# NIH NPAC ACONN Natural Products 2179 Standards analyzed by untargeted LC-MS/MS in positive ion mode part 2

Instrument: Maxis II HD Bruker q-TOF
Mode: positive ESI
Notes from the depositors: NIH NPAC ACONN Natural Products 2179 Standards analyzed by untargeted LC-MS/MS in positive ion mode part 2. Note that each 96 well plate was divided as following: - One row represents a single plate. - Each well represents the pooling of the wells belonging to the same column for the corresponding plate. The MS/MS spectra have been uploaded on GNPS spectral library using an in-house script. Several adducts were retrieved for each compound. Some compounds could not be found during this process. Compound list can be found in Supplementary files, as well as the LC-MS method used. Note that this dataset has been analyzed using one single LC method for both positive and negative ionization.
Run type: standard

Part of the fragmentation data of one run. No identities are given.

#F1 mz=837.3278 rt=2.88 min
73.030:78 85.028:214 111.044:94 115.038:124 127.043:78 129.055:93 145.054:92 177.007:158 189.005:123 203.023:71 219.018:121 231.016:116 231.054:74 240.059:259 261.026:84 279.041:210 304.082:78 322.091:101 335.027:250 367.105:75 369.074:182 377.040:117 386.115:525 395.051:208 395.124:999 413.067:104 481.117:175 539.129:74 555.169:149 555.669:80 625.173:359 629.289:169 629.792:140 717.294:77 798.325:316 798.826:224

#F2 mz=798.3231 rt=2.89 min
83.050:246 85.029:615 97.028:196 111.052:219 115.042:554 127.035:193 129.057:190 152.985:246 159.003:285 161.016:201 176.948:270 203.021:350 221.028:247 223.007:201 232.021:215 237.030:249 240.056:312 275.055:208 295.080:338 315.041:206 335.025:461 339.018:232 386.120:827 394.976:193 395.119:999 408.109:320 413.055:256 464.109:230 474.143:223 475.070:234 539.127:186 555.669:290 625.164:270 626.164:181 629.786:274 798.329:243

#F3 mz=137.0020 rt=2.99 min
71.009:37 76.999:115 77.988:328 78.055:32 78.992:44 79.021:60 80.011:30 86.002:247 86.966:21 86.993:708 87.037:32 87.073:28 87.926:34 87.998:72 88.937:22 88.988:26 89.873:21 92.980:22 95.009:999 95.981:65 95.999:482 99.006:44 104.015:206 105.014:21 107.001:21 108.006:52 111.045:35 113.124:25 116.007:235 116.118:26 116.999:70 118.995:73 125.011:102 134.016:26

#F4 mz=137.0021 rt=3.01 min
74.012:38 74.974:22 76.998:25 77.988:317 78.995:31 79.020:40 80.012:44 86.003:233 86.993:984 87.927:72 87.980:31 95.009:999 95.999:481 97.004:45 99.005:37 99.891:30 100.984:20 104.014:462 105.003:47 109.986:54 116.003:43 117.009:31 125.013:73 134.967:25

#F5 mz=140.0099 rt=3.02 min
78.996:379 80.987:389 87.954:177 88.991:524 90.991:184 93.916:146 93.976:234 95.009:231 97.008:999 99.002:848 106.955:141 110.998:150 115.018:221 117.011:246 118.008:238 118.988:179 124.962:953 125.973:142 136.977:108

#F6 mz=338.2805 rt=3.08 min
70.064:26 71.084:16 74.059:15 75.062:13 79.022:17 80.053:15 94.071:22 101.950:38 107.125:14 116.071:78 119.960:44 123.092:29 123.959:18 124.076:14 125.106:93 127.122:14 136.953:13 137.106:19 137.971:32 140.072:21 142.087:85 143.088:42 150.959:32 152.001:14 154.136:78 157.096:22 166.133:82 181.167:14 197.128:13 197.975:29 215.982:15 226.156:329 227.155:36 228.199:13 246.153:16 338.280:999

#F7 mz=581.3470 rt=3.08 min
79.020:999 109.101:148 121.102:140 135.086:170 143.086:180 145.100:217 147.111:206 149.134:375 157.101:520 159.116:245 161.134:346 169.099:249 171.116:134 173.134:264 175.147:166 185.136:487 187.151:606 201.159:121 213.172:141 217.163:161 225.175:138 227.127:122 231.172:189 269.230:136 283.146:121 385.300:144 403.280:140 403.315:161 419.295:119 420.296:122 431.299:406 437.316:121 449.311:461 450.311:289 467.315:176 503.337:265

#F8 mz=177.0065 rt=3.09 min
76.997:126 77.990:30 86.003:394 87.002:107 87.997:72 88.991:20 91.056:40 94.969:25 95.009:999 96.005:391 97.003:105 98.005:29 104.014:402 105.013:101 107.000:39 107.999:25 108.992:81 110.987:22 116.006:213 117.005:227 118.001:126 125.012:120 126.008:84 127.010:26 138.964:32 146.009:33 147.005:107 148.006:27

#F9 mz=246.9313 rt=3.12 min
70.001:48 90.903:243 99.004:33 105.041:34 105.070:31 109.976:118 117.898:34 125.000:181 125.972:42 126.924:40 127.988:54 131.089:35 140.997:164 143.013:526 143.984:245 146.006:33 146.061:33 149.038:33 153.867:41 153.894:437 159.008:939 159.081:47 168.917:305 168.993:266 170.904:37 171.905:979 172.903:47 173.903:33 177.016:50 186.894:38 186.929:999 187.000:564 189.916:169 204.941:93 205.049:39 231.094:36

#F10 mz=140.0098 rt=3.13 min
78.955:167 78.997:339 79.023:106 80.989:495 82.997:136 88.990:174 91.924:186 92.988:129 97.008:825 99.001:999 106.954:136 108.989:174 117.014:453 119.015:669 120.984:141 122.971:179 124.964:719 125.001:136 125.973:500 129.963:125

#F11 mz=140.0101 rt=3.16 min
76.962:115 78.997:365 79.024:100 80.993:312 81.015:73 88.992:475 96.969:76 97.006:820 98.974:140 99.004:999 101.995:156 106.953:90 106.974:114 107.945:156 108.965:72 108.994:109 110.010:100 110.057:91 117.014:332 120.991:105 127.952:133

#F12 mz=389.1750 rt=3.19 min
79.020:253 81.069:205 91.054:194 93.070:362 95.087:491 105.070:298 107.085:850 109.103:368 119.087:342 121.101:253 133.102:215 134.979:827 135.057:220 137.096:191 149.135:196 152.987:731 157.063:299 159.045:223 170.999:402 173.132:288 190.958:192 231.087:211 232.147:382 259.166:211 261.121:194 265.154:568 280.156:372 305.064:188 307.172:189 311.152:237 320.165:260 327.150:345 329.167:999 337.176:359 341.173:235 379.216:552

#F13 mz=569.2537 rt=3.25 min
93.070:68 109.101:68 112.993:46 149.135:87 159.117:73 163.151:83 170.965:45 170.996:54 173.135:57 175.149:54 177.007:72 185.012:56 189.007:91 201.005:69 203.023:95 219.019:77 237.028:121 261.028:86 279.037:302 280.062:131 293.019:131 335.027:57 347.067:52 425.103:94 427.197:49 481.089:279 482.094:68 491.243:92 491.756:47 500.191:49 500.250:999 500.750:336 501.249:109 501.752:52 530.248:144 530.759:72

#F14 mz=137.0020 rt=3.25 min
73.978:42 74.011:76 76.996:36 77.932:68 77.964:80 77.988:343 78.015:27 78.979:34 79.020:28 86.003:252 86.994:778 87.098:39 87.928:62 87.998:145 90.000:46 95.009:599 95.999:999 97.002:117 99.002:40 103.849:26 104.014:538 116.006:318 116.149:44 117.003:38 118.948:33 123.070:31 125.008:120

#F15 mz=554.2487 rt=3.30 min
79.021:97 85.029:90 95.085:74 98.975:94 107.087:67 109.102:121 110.976:84 129.058:72 145.105:97 146.998:77 147.117:101 161.012:71 161.133:69 171.002:184 173.133:88 182.999:72 189.008:206 201.165:82 207.021:129 231.018:153 249.029:333 265.063:69 267.038:174 305.021:334 323.026:103 365.050:65 451.079:428 452.089:108 476.249:226 476.736:132 485.245:999 485.744:498 486.247:169 511.106:86 515.246:311 515.742:116

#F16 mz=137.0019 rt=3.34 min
70.980:25 71.006:29 76.997:82 77.987:384 78.992:47 85.979:25 86.003:261 86.036:40 86.087:28 86.993:840 87.030:47 87.054:26 87.970:47 87.998:31 94.988:60 95.010:999 95.999:970 97.005:127 102.953:61 104.013:690 108.011:78 116.006:440 120.960:21 125.011:85

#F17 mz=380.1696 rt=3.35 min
79.020:155 93.070:144 95.084:275 105.071:295 109.102:261 119.086:334 134.978:279 136.125:148 146.067:155 147.113:154 149.133:161 152.991:999 175.146:202 177.046:173 186.139:175 201.078:142 203.117:162 207.110:176 223.095:163 225.169:160 232.154:145 246.125:196 252.943:170 263.136:229 271.147:202 299.171:149 305.141:172 311.162:166 321.185:141 327.153:225 341.162:366 341.651:335 350.165:312 350.664:164 361.688:234 371.117:157

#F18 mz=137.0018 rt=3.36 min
74.978:34 76.996:89 77.988:214 78.948:38 78.981:54 86.002:384 86.044:21 86.897:22 86.993:999 87.021:28 87.926:52 87.997:101 89.018:32 94.985:25 95.009:817 95.999:739 96.069:21 97.005:43 99.006:75 100.988:21 102.957:46 103.991:25 104.016:385 116.006:53 118.947:33

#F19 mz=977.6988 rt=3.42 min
95.085:65 107.086:99 119.085:73 121.101:60 125.098:102 133.101:82 159.117:141 161.134:74 163.149:66 173.132:121 175.148:151 177.164:73 187.149:252 189.164:167 191.179:102 199.149:65 201.165:245 203.180:146 205.159:189 213.163:112 215.181:141 217.157:62 219.175:180 235.171:101 247.169:145 261.185:119 389.320:77 407.333:538 408.337:121 425.345:61 435.327:311 436.333:77 443.354:131 453.339:999 454.342:210 471.350:181

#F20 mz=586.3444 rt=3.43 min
95.085:36 107.088:31 119.085:45 121.102:106 133.101:45 152.990:35 175.149:49 189.168:37 191.176:29 201.163:47 379.211:35 453.323:42 468.311:36 477.335:30 486.346:42 491.282:33 504.354:33 508.330:41 515.314:38 517.341:43 517.838:46 518.352:31 526.344:31 527.306:41 531.315:50 533.320:133 534.326:74 545.324:55 547.342:999 547.843:554 548.346:231 548.841:69 551.327:41 556.346:33 556.842:32 563.327:47

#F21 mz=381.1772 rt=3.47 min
88.937:71 91.056:77 93.068:62 116.007:121 119.084:170 121.101:109 125.010:106 131.088:90 133.101:126 134.979:593 135.119:85 147.117:64 152.991:817 159.119:62 170.999:352 173.134:62 186.081:87 187.151:58 189.163:66 201.163:82 202.091:79 209.097:86 209.139:60 212.992:138 224.155:145 231.008:95 233.159:87 242.165:68 266.163:61 272.164:170 294.159:93 321.173:98 342.171:582 342.676:137 351.177:999 351.679:411

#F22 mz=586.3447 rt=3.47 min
79.056:53 107.089:57 119.084:90 121.101:99 125.095:55 133.103:144 151.115:65 159.120:125 163.147:97 170.959:94 191.143:57 191.181:92 201.158:62 213.158:64 360.738:56 468.974:61 491.288:79 495.863:67 504.345:78 508.330:53 509.300:91 517.286:98 517.339:197 517.840:74 525.358:86 526.843:72 527.344:94 528.299:70 533.319:450 534.280:64 545.305:78 547.346:999 547.842:684 548.342:486 551.324:55 563.320:178

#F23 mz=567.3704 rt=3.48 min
79.021:999 91.057:86 93.067:120 95.088:76 107.086:172 109.100:79 119.088:73 121.098:84 129.078:48 133.101:156 135.117:91 145.101:91 147.115:129 159.116:126 160.125:73 161.130:109 173.134:80 187.156:69 189.164:113 191.145:56 201.167:211 203.177:58 215.170:63 215.194:47 219.175:76 221.151:82 235.169:59 261.192:77 301.217:60 389.326:128 407.329:96 409.332:85 435.333:63 436.360:50 453.343:135 455.345:55

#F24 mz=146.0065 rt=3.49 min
77.990:408 86.003:336 86.994:209 87.990:135 90.947:214 95.010:999 95.995:410 104.011:359 106.933:154 108.918:127 108.957:221 116.005:152 116.914:304 118.924:126 123.993:286 124.938:164 125.936:119 134.921:274 135.924:94 136.914:104

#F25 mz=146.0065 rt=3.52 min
70.959:800 71.921:284 72.938:162 76.997:276 77.989:583 78.010:177 86.994:999 87.036:170 87.905:190 90.949:187 93.957:151 95.008:643 95.999:899 104.010:539 108.960:262 116.006:251 117.905:142 118.905:438 118.947:142 118.990:204 119.930:89 125.011:270 134.924:89

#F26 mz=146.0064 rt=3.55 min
70.954:70 72.937:197 76.998:126 77.988:487 86.993:244 89.878:66 90.877:154 90.947:218 95.009:999 95.049:88 95.999:133 104.015:465 106.978:52 108.962:281 110.953:62 116.007:179 118.005:141 118.944:72 124.933:68 125.014:134 134.923:55

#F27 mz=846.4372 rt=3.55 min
91.053:21 107.085:136 111.044:41 119.056:25 119.085:999 120.089:171 129.056:90 133.065:78 135.081:801 136.085:48 147.068:59 281.142:163 295.119:21 415.214:780 416.219:176 432.239:52

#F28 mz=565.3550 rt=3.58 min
70.068:43 79.020:158 95.086:30 99.990:35 107.085:41 109.104:27 119.084:39 133.102:35 135.118:39 137.131:40 145.096:42 147.115:52 159.115:59 161.096:52 163.083:36 165.148:31 173.134:41 175.152:33 187.149:42 189.163:62 215.182:41 236.123:29 243.182:41 244.118:36 244.200:30 251.162:41 405.311:39 423.321:40 435.320:34 441.340:38 451.325:65 485.295:28 487.342:999 488.340:162 489.175:30 489.371:27

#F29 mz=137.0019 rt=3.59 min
73.979:21 74.060:31 74.976:31 77.000:58 77.987:144 78.994:26 86.003:270 86.993:732 87.925:27 88.000:26 95.009:999 95.116:44 95.999:565 97.000:40 100.937:56 101.998:23 102.954:32 103.000:27 103.981:23 104.014:392 108.010:21 113.020:21 116.006:155 125.013:83

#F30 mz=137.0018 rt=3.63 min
74.970:32 76.998:111 77.989:121 78.056:30 85.945:24 86.002:279 86.052:24 86.914:27 86.993:899 87.068:27 87.106:32 87.922:42 90.001:21 90.942:20 92.021:58 94.976:23 95.009:856 95.998:999 96.053:43 97.005:124 99.002:23 102.953:39 103.998:72 104.015:537 105.016:56 116.003:142 116.907:24 118.946:45

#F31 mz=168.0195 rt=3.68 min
83.987:63 86.006:93 87.020:113 88.009:79 90.897:76 90.997:166 91.985:117 92.992:225 93.022:92 93.040:67 96.030:59 97.023:48 100.001:999 100.941:55 101.004:500 101.998:853 102.971:112 102.998:109 104.003:73 108.017:516 108.907:52 109.007:126 110.011:260 111.006:68 117.023:80 118.003:61 120.004:62 120.981:211 121.981:50 129.013:65 138.020:245 138.990:89 139.015:131 139.996:125 150.031:59 155.027:115

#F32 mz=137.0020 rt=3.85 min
74.975:75 76.996:92 77.986:260 78.988:52 79.020:43 86.004:373 86.993:846 87.930:43 87.999:140 89.993:52 90.932:82 90.997:47 92.956:65 95.009:999 95.037:63 95.999:745 97.000:144 104.013:475 105.004:63 106.081:23 107.990:45 116.005:85 118.946:22 118.993:42 120.965:34 122.985:51 134.976:49

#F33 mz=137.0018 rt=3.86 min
74.975:29 76.998:54 77.988:580 78.010:51 79.018:39 80.080:47 82.958:38 86.003:255 86.069:46 86.087:52 86.992:839 87.926:34 88.899:35 95.009:999 95.099:86 95.998:936 97.009:57 97.904:39 99.006:114 104.013:841 107.989:60 109.988:91 116.003:42 118.948:31 119.991:59 120.959:28 134.014:21

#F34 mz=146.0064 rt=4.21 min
73.943:276 86.006:514 86.987:218 87.931:221 88.904:120 95.010:999 95.998:462 107.993:321 116.997:227 117.911:270 125.012:657 134.923:314 138.976:213

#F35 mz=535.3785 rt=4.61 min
79.021:999 81.015:103 95.082:87 105.069:107 109.100:180 111.083:100 119.089:140 121.100:194 123.118:179 133.101:217 149.133:127 153.092:191 163.149:185 183.160:89 189.164:246 190.165:204 191.178:486 197.067:78 203.182:503 207.159:115 211.138:104 212.214:93 229.115:101 231.211:89 233.178:84 249.184:151 250.196:108 264.099:102 274.079:77 282.282:101 299.319:83 301.129:108 321.134:78 393.359:77 411.366:688 439.359:411

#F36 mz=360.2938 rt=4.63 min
79.021:999 80.023:50 93.068:42 97.100:48 98.065:68 98.095:44 105.035:106 105.063:55 107.950:52 111.117:48 122.940:43 128.110:58 135.116:112 135.958:43 139.109:41 143.145:42 144.081:39 149.138:60 155.962:56 156.140:46 163.150:42 166.130:35 171.950:51 196.920:39 199.195:43 202.051:34 247.246:100 264.277:73 266.260:97 282.282:622 283.288:32 284.291:48 300.858:92 301.880:48 318.878:30 341.378:73

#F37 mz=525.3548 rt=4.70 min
98.066:8 130.990:7 137.920:11 146.910:8 161.956:8 162.990:7 167.110:7 168.918:8 204.984:6 275.201:308 276.165:7 276.206:39 277.206:8 294.216:8 295.191:11 318.241:6 486.990:8 493.354:7 494.163:6 525.358:999

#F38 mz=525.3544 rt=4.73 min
71.087:23 90.977:22 102.930:11 109.062:17 116.984:29 141.165:21 152.127:28 161.135:29 184.882:31 206.938:17 220.073:33 230.038:20 235.015:26 245.153:25 265.993:17 268.983:21 275.200:401 276.183:19 276.215:24 315.291:27 316.980:22 393.204:18 449.315:22 486.666:17 507.359:30 510.279:25 520.883:12 525.358:999

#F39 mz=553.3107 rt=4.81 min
79.020:87 129.126:25 140.935:22 147.115:25 148.120:22 175.019:31 181.082:36 225.048:43 251.046:635 251.850:22 252.049:139 266.994:28 269.060:38 299.064:74 307.003:25 307.110:500 308.112:47 355.070:26 363.173:999 364.177:161 419.235:551 420.244:135 475.299:257 476.301:86

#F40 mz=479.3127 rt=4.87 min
119.088:43 219.067:33 225.139:20 275.014:23 275.094:74 275.126:999 276.125:105 293.133:27 479.316:333
